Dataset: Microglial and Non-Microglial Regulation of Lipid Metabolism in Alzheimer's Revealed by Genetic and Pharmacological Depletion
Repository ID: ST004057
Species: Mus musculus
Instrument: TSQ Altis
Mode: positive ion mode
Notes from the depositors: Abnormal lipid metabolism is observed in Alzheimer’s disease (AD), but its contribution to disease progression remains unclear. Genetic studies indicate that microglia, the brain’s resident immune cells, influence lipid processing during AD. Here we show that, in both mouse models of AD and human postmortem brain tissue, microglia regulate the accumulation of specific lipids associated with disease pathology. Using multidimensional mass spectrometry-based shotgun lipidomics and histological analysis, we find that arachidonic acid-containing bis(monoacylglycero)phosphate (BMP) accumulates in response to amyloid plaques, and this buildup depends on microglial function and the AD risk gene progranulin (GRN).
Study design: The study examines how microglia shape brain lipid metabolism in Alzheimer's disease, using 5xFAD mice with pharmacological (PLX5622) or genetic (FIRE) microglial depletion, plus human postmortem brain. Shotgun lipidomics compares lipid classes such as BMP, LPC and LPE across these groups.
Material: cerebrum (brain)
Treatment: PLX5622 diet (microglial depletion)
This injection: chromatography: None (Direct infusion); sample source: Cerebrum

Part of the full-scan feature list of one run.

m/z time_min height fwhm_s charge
677.6 12.74 3.7e5 14 -
945.9 12.74 3.1e5 22 -
957.9 12.74 2.7e5 4 -
826.0 12.74 2.6e5 6 -
968.9 12.76 3.2e5 39 -
946.4 12.76 2.8e5 18 -
904.7 12.78 3.0e5 10 -
578.8 12.78 2.8e5 7 -
593.5 12.79 3.8e5 6 -
986.3 12.79 3.2e5 26 -
992.2 12.79 2.8e5 24 -
960.3 12.81 2.7e5 32 -
847.1 12.83 3.5e5 10 -
865.2 12.83 3.4e5 8 -
945.5 12.84 2.9e5 22 -
887.7 12.86 3.2e5 10 -
671.9 12.86 2.9e5 8 -
879.8 12.86 2.8e5 27 -
914.0 12.88 6.1e5 4 -
997.1 12.91 2.6e5 19 -
